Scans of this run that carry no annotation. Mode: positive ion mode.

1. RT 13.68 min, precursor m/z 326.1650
108.8479/47
109.1004/43
171.1116/100
175.8936/49
227.0755/85
228.0968/62
240.0886/94
243.8859/57
247.1237/45
252.9524/70
266.9995/79
268.9727/64
268.9832/55
286.0978/53

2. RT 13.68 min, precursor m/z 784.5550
117.0884/50
157.1031/35
159.1358/15
186.1224/100
215.1422/36
233.1857/19
244.1661/31
301.1649/18
302.2303/19
302.7190/42
447.2958/16
506.3436/19
767.7688/15
784.5663/41

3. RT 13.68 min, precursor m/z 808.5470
235.1866/100
255.2232/42
343.1391/38
564.4573/67
744.9027/77
772.6664/46
790.7601/54

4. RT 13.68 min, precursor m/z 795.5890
115.0765/96
117.0879/100
157.1254/44
159.0642/50
174.1143/79
176.1401/42
214.1231/50
233.1745/54
343.7362/42
511.3239/50
524.3613/46
581.4221/44
624.4299/46
667.6420/56

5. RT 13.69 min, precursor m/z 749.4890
101.0691/4
133.0866/5
368.1456/5
400.3482/4
437.3778/4
602.4580/5
645.0530/4
715.5288/4
732.7286/4
732.7507/5
735.4689/4
749.4974/100

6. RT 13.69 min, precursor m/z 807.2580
108.0454/75
218.1945/27
219.1584/47
273.0717/35
338.3061/27
388.2271/27
421.3579/100
448.1187/28
449.2554/29
476.8316/27
522.5356/29
537.8568/32
593.3869/40
639.3948/61

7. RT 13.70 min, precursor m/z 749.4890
101.0591/46
179.1069/51
255.2311/42
307.1753/46
385.2338/100
522.3940/44
593.3427/44

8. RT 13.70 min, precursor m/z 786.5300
117.0931/1
558.9016/1
672.8790/1
741.4693/1
786.5353/100

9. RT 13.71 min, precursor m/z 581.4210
112.1201/10
240.2379/11
275.1304/11
428.3728/15
521.4577/11
555.8387/11
581.4235/100

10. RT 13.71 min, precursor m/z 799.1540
206.1364/6
261.1906/7
273.1752/9
441.3210/9
451.1181/5
451.3697/6
579.5648/12
709.6013/7
735.5746/7
736.5894/5
780.6250/8
799.1577/100

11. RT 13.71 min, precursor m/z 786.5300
175.1327/1
279.2094/1
467.7422/1
503.2832/1
532.1155/1
601.9487/1
605.9783/1
623.4222/1
786.5349/100

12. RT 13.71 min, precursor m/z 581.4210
151.1013/3
154.1323/4
201.1279/4
240.2401/3
314.3235/5
343.0917/5
445.2692/3
457.7812/3
554.2850/3
554.3425/7
581.4294/100

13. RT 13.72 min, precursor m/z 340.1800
79.9887/100
105.0730/34
125.1310/53
135.0968/38
208.1353/40
240.0835/38
282.1395/34
283.0429/34
284.1479/38
322.2238/38

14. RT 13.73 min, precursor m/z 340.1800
71.0877/75
119.0616/79
126.1318/92
151.1056/100
171.1021/96
171.1145/75
215.0912/83
227.0740/83
256.2126/87
269.1317/79
270.1347/100
282.2267/79

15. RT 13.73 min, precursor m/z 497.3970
133.0913/100
220.1380/48
283.1107/35
299.1608/35
302.1539/33
311.2661/46
436.2530/43
456.3987/35
457.3277/72

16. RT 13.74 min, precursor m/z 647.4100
182.1215/20
202.0575/24
221.1866/18
266.1266/22
267.1578/27
277.1496/26
357.2165/49
383.2910/28
423.1702/20
535.2906/19
585.3796/27
603.4089/27
607.3262/20
647.4042/100

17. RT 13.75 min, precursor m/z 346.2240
88.0755/57
136.0845/100
177.1284/71
197.0459/55
222.1299/50
224.1123/45
275.1837/57
300.0935/64

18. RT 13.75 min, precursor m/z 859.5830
100.1150/11
293.2277/4
327.2039/4
492.3447/5
606.7577/6
637.4127/4
652.3867/4
696.4247/4
859.5868/100

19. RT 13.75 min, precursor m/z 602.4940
89.0612/33
133.0847/35
151.1548/70
177.1066/33
254.2215/29
271.1619/26
320.2534/100
329.1684/28
331.2405/26
379.4516/38
520.9452/28
552.7672/26

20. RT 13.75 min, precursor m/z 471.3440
97.1032/34
140.1156/34
150.0623/28
171.0115/43
192.1111/34
284.1031/35
284.3010/31
303.1574/62
315.1626/100
345.1214/31
419.2495/37
431.3230/82
453.2715/54

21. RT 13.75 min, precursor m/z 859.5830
159.1393/10
291.2154/4
441.2804/5
441.2931/5
442.3029/8
457.1552/6
471.3026/4
574.4266/7
636.5621/4
662.4606/5
824.5488/5
859.5828/100

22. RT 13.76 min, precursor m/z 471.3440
109.0948/61
131.0871/63
191.0801/49
194.1605/93
199.1466/49
232.1264/59
270.2321/100
275.1107/59
357.2764/46
363.2516/51
381.2389/44

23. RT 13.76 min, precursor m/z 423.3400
65.0443/40
71.0829/47
83.0884/37
95.0922/43
123.1247/58
125.1306/38
137.1306/82
163.1521/47
191.1888/100
224.1487/40
248.2488/40
263.2751/37
273.0721/40
317.3120/45

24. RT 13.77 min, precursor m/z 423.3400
96.0865/43
109.1016/100
110.1074/43
111.1221/68
145.1037/45
177.1154/43
188.1197/45
193.1997/45
208.0675/48
224.1682/77
342.2920/43
343.1883/68
353.2898/52
405.3603/66

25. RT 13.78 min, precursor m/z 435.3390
83.0830/26
95.0878/32
109.0981/66
147.1172/37
186.1047/28
217.1935/29
238.8320/38
245.2133/29
273.2582/34
307.2317/35
313.3248/29
329.3114/41
385.3769/34
394.4028/100

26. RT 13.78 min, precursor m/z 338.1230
97.1066/43
107.0480/34
111.0805/58
111.1136/34
142.1220/100
147.1184/42
191.1080/34
211.1005/34
256.1468/62
294.1386/47
294.2259/34

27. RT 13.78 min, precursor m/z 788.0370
233.1714/3
331.2052/4
512.3049/3
528.4031/3
531.3704/3
563.4329/3
586.2194/3
591.3514/5
743.4984/3
788.0396/100

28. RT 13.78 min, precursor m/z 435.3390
105.0728/100
109.1012/37
119.0884/46
121.0989/43
146.1055/41
163.1523/61
241.1702/48
257.1938/44
337.2353/48
355.2752/56
361.2883/44
385.3809/80
394.4167/50
395.4078/61

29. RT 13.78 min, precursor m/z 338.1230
69.0728/65
74.1002/42
80.0269/50
96.0470/40
107.0943/58
114.0872/100
121.0946/77
128.1076/48
165.0847/46
212.1383/46
240.1763/42
266.0961/44
266.1859/50
306.1318/46

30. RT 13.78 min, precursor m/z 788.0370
118.0910/5
143.0809/5
332.3290/20
455.3569/7
505.3456/8
680.0982/5
706.9617/7
743.5793/5
788.0265/100

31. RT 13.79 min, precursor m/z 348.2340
144.0910/87
162.1245/91
175.1439/96
222.1269/91
312.2662/91
320.2320/100

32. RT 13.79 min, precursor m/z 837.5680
96.9266/5
223.0599/5
501.3500/7
659.7873/6
781.1306/5
796.9927/5
837.5752/100

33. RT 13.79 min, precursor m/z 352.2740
109.1044/33
121.1030/28
146.0249/28
149.0548/36
150.9162/68
165.0712/29
182.0863/57
184.1179/40
193.1337/32
211.1051/31
219.2164/100
223.0936/36
276.1473/32
291.1893/28

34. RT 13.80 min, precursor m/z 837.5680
207.1040/3
251.0725/3
400.9865/5
430.1379/4
620.4325/4
715.4216/8
762.5901/3
781.7772/4
790.5376/3
837.5718/100

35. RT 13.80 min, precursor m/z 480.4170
85.0705/7
100.0758/7
111.0385/6
128.0703/38
128.0792/17
149.0254/8
182.1542/17
210.1491/100
222.1385/8
314.2665/4
357.2868/8
365.9340/9
441.2926/8
453.2196/5

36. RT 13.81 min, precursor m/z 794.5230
217.1454/64
233.1805/74
262.2011/46
291.2236/49
300.2308/100
405.1084/59
440.3194/46
465.3453/77

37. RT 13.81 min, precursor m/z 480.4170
83.0891/10
100.0791/7
100.0844/7
110.0614/23
111.0466/38
128.0691/34
128.0791/44
168.1404/4
177.1168/10
182.1492/15
182.1613/27
198.1868/4
210.1483/100
211.1559/31

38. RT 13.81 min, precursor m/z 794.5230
101.0932/6
115.0734/5
173.1173/6
175.1331/12
217.1531/8
393.2862/10
639.4494/5
667.0689/7
672.6707/7
702.5413/15
739.2950/7
780.6863/6
794.5295/100

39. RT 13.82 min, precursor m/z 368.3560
88.0762/51
116.1053/91
121.1045/60
204.1794/51
225.1469/76
226.2244/58
257.3022/42
270.0866/44
270.2876/100
285.2110/44
292.2172/53
326.3528/62
337.2015/47
363.3699/76

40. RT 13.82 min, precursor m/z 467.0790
79.0600/72
89.0603/45
89.0687/100
95.0821/31
100.0403/32
110.1127/34
123.1208/28
133.0862/82
150.0590/30
283.1701/28
283.1794/34
367.2531/27
384.9417/34
394.2468/28

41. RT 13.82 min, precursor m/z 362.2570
79.0611/100
100.0726/37
103.0644/43
167.9926/37
258.2028/37
261.1017/37
278.1333/52
320.2648/35

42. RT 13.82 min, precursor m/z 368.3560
109.0977/59
126.1338/100
168.0673/80
186.1968/46
200.2072/46
214.9737/59
221.0998/48
221.1104/52
240.1735/50
241.1998/80
254.2558/65
257.2692/65
326.3336/65
362.3573/54

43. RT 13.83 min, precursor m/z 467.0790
69.0707/46
81.0797/90
89.0551/57
121.0872/48
121.1006/100
133.0811/60
135.0871/72
165.1658/42
177.1122/42
184.2095/78
301.1694/52
325.2835/76
422.4543/42
426.3648/74

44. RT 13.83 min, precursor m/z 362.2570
93.0718/47
100.0750/39
133.1069/100
151.0774/41
205.0351/69
238.0747/80
259.1388/65
279.1622/39
286.1434/61
305.2090/47
327.9402/39

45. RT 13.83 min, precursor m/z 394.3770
102.0877/3
130.1220/2
163.1207/2
227.1251/2
234.7741/2
306.8015/2
312.2343/3
312.3263/100
312.3496/3
313.3241/10
313.3362/14
345.3530/2
346.1590/2
377.2611/2

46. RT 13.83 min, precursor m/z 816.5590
253.1925/5
321.2327/5
355.1075/5
383.2043/5
427.3373/5
547.6266/6
567.3344/5
577.9943/5
777.0916/7
816.5547/100

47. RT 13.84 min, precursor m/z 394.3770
89.0624/3
111.0496/1
121.1006/2
135.1202/3
225.1571/2
242.2453/1
265.1151/1
312.3263/100
313.3220/4
313.3296/9
394.3758/1

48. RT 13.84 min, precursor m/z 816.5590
101.0616/12
174.0148/8
175.1319/4
309.1220/4
324.1947/4
601.3559/4
679.6412/4
735.9273/7
750.8398/4
775.3884/4
798.5379/4
816.5637/100

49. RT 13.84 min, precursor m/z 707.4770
55.0566/19
291.2411/15
332.3072/35
434.3817/15
496.2730/24
535.3265/26
551.1554/15
551.3226/15
607.3768/28
617.4970/19
663.4611/100
664.4438/16
680.1733/14
698.4204/15

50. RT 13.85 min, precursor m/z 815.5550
147.0522/1
224.8069/1
355.0767/1
428.3852/1
445.9906/1
559.4823/1
625.4234/1
670.8018/1
735.0063/1
769.5026/1
815.5574/100

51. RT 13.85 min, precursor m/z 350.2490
111.0403/60
149.0969/73
151.0648/63
191.0982/67
223.0837/67
250.1289/100
252.1808/60
279.1948/93
322.1656/80
333.2134/90

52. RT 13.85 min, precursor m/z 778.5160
100.1185/5
397.7432/5
442.2263/3
467.7230/6
532.7264/3
650.3526/5
710.6509/12
726.8110/4
759.4805/5
778.5117/100

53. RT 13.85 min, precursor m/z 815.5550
97.0989/1
147.0701/1
246.8894/2
362.2864/1
409.3104/2
416.1622/1
429.0833/1
574.4597/1
642.5859/1
789.3961/1
800.2192/1
815.5582/100

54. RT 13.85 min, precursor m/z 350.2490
67.0528/51
97.0660/72
146.0845/100
149.0473/49
177.1331/49
205.0866/54
208.1090/82
209.1185/49
229.2442/49
268.1257/54
292.1297/54
293.1785/54
305.1685/62
324.1199/67

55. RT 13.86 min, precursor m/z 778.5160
100.1108/4
264.0104/8
431.0746/8
443.2280/5
478.2057/8
512.8917/4
555.0816/5
662.4527/6
686.5162/5
736.6318/5
778.5096/100

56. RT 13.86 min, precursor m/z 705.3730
60.0783/5
157.1245/5
173.0990/8
173.1362/6
199.1447/7
419.3650/5
430.0800/4
607.3917/5
608.3892/6
611.4865/5
621.4639/9
628.5447/5
687.5513/7
705.3669/100

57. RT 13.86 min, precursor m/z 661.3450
161.0963/4
239.1267/2
305.1747/2
326.1658/7
350.3634/3
370.1122/2
479.4349/2
488.2086/2
541.4050/2
543.4658/2
549.2885/2
605.3832/2
626.5607/2
661.3548/100

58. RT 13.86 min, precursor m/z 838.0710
397.3201/100
476.0079/34
523.3937/36
550.5334/41
652.4745/53
669.6086/43
781.5554/33

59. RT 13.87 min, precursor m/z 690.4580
109.0984/47
161.1119/50
314.0969/58
393.2687/66
411.2550/47
417.2159/53
431.2438/53
512.7044/63
588.2156/53
604.3965/53
622.3900/100
663.4190/53
672.4077/76
673.2797/79

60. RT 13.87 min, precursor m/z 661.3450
165.1636/80
232.1497/92
279.7800/72
283.1857/80
327.1410/76
345.2728/100

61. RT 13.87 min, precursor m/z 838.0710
309.2647/6
552.0304/4
586.3741/2
757.0026/4
777.5388/4
787.4982/2
838.0765/100

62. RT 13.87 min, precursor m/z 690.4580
225.1111/36
282.1998/33
296.2573/100
321.3232/56
455.9172/28
495.4094/26
510.4297/25
646.4871/39
654.5710/29
661.2876/28
662.3833/26
673.5197/29

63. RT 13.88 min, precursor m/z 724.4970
151.1519/5
551.3359/8
552.3291/8
567.3168/16
568.3226/13
623.3790/16
623.3939/35
624.3735/6
624.3911/9
661.4481/27
662.4307/6
662.4531/6
679.4498/100
680.4536/85

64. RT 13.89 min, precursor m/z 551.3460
87.0448/21
133.0874/20
257.0308/24
352.7236/31
496.2670/22
507.4303/36
516.3163/22
534.3079/27
535.4334/100

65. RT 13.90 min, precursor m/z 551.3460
87.0414/33
103.0391/33
106.0698/40
123.0818/33
125.0909/43
167.1226/35
167.1447/45
181.0401/100
341.2141/65
429.2650/45
493.2669/33
496.2569/35
534.4720/65
546.6742/68

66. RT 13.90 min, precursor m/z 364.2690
163.0721/93
167.9966/90
202.1749/87
225.1355/80
252.1715/100
266.1861/63
269.2135/60
277.1318/63
364.2667/100

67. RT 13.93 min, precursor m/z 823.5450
107.9667/46
175.1304/43
196.1347/35
233.1726/73
239.1528/33
349.2590/32
400.8139/41
553.4029/29
731.5424/52
760.5681/29
788.6669/41
823.5413/100

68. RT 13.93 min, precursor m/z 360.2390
107.0923/58
125.0255/48
154.0317/40
180.0776/42
187.0079/46
227.1410/42
262.2550/46
278.1947/37
283.1497/48
319.2068/44
324.2644/58
342.3148/42
343.1367/100
354.9764/73

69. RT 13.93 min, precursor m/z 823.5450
117.0849/12
157.1195/5
159.1071/12
175.1443/13
215.1632/6
225.1081/7
359.2415/6
368.2681/22
372.1735/6
386.7867/7
421.2275/6
551.4684/20
614.4586/6
823.5413/100

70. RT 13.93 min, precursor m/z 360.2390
100.0713/58
124.0873/65
148.0409/58
171.1006/100
191.0824/77
210.1209/58
319.1056/65

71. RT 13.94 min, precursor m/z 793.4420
108.0856/5
233.1653/5
368.2343/5
523.1993/6
551.9101/7
592.4517/11
599.4515/6
603.4030/5
624.2296/6
680.4354/9
749.3145/6
778.4033/10
793.4384/100

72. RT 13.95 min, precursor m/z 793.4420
117.0933/4
374.2718/6
377.0974/5
383.7163/5
405.2860/4
412.2672/4
480.3099/4
493.3631/4
538.3787/4
576.4147/6
711.9564/4
732.5228/4
753.5115/5
793.4354/100

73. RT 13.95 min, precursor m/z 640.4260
142.1428/10
145.1048/7
205.0521/8
293.1703/7
403.2538/6
415.2534/6
475.1559/9
481.2038/11
640.4244/100

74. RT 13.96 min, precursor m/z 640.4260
90.0644/55
299.1559/61
313.2665/64
317.2305/76
322.3538/61
387.3142/55
425.3345/55
433.2701/55
438.3301/55
467.3224/91
557.0911/64
614.3671/100
624.2793/61
632.8351/91

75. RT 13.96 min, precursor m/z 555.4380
89.0588/28
101.0605/41
133.0886/82
135.0850/40
148.1214/33
177.1133/28
279.0972/44
296.2347/28
353.2213/28
356.1368/33
357.2528/32
371.2400/33
378.3080/32
555.4318/100

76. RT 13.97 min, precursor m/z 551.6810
110.1016/70
111.1209/78
195.0999/100
233.0911/89
239.2399/93
252.1841/96
270.2408/70
384.2092/67
446.1466/74
449.3125/67
484.1797/74
543.0229/89

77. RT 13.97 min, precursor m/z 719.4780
124.0874/3
157.1221/2
294.1915/2
343.2235/2
387.7034/3
442.8351/3
471.3159/4
507.4569/3
614.2095/3
719.4879/100

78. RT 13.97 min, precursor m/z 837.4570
291.2827/5
327.2061/4
356.2141/4
425.3023/5
607.3411/3
767.5122/10
819.6286/5
837.4625/100

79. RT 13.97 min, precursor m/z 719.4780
118.0904/3
183.1213/3
228.1873/4
464.6770/4
674.4495/3
679.4785/2
717.7260/3
719.4846/100

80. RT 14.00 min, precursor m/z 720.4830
233.9272/37
378.2988/42
467.2433/35
517.4374/100
535.3525/44
692.5010/38

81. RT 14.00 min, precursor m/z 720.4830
85.1072/12
264.1023/6
299.2686/4
434.2461/6
611.4387/6
656.4731/6
659.4393/8
676.3585/5
679.8520/4
716.5189/5
720.4912/100

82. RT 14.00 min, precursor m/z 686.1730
223.0629/20
232.1345/11
297.0779/17
351.2245/13
355.0703/100
355.0840/37
356.0732/33
356.0844/13
361.3202/8
371.1035/50
417.6945/8
431.0926/21
525.3285/7
668.6281/7

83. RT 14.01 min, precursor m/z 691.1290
162.1169/62
270.1639/100
358.0739/66
365.2635/69
382.1294/93
469.3443/97
562.0214/72
603.4833/66
632.4189/86
663.2690/66
674.5696/86
675.4454/62

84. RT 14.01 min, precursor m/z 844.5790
269.1207/4
571.3428/3
573.3602/2
665.2095/2
741.5554/4
761.4733/3
798.5461/2
817.4598/3
844.5847/100

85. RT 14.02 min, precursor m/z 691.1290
109.1042/8
227.2004/5
231.1274/4
344.0287/5
409.2662/5
435.2821/5
462.4233/4
594.2953/4
605.4022/4
631.4963/4
691.1368/100

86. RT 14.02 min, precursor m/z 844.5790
74.1007/4
345.1030/5
421.3451/4
433.2730/3
465.3397/5
583.4766/4
672.5248/5
699.2232/4
809.6718/6
815.5414/3
817.4667/3
844.5834/100

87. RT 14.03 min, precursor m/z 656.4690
359.2040/12
416.2454/12
546.8973/19
556.4361/12
632.2085/14
656.4712/100

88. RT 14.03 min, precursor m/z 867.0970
102.0603/5
235.1806/5
325.1622/4
504.4214/5
781.5622/4
867.0964/100

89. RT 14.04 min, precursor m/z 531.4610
331.1044/100
339.8181/34
482.7920/49
491.1830/38

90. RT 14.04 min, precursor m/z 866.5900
305.1152/3
325.2263/5
439.8335/3
492.5019/4
500.4985/4
618.5482/4
700.4723/8
717.9600/3
784.5315/3
866.5996/100

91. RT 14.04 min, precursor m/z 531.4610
135.1140/79
153.0521/83
209.0428/75
363.1701/75
484.2812/100

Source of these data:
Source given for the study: cover crops
Preparation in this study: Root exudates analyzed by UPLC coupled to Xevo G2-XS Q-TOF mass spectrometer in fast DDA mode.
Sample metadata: material: root exudate
Dataset: CoverCrop RootExudates LCMS/MS DDA
Repository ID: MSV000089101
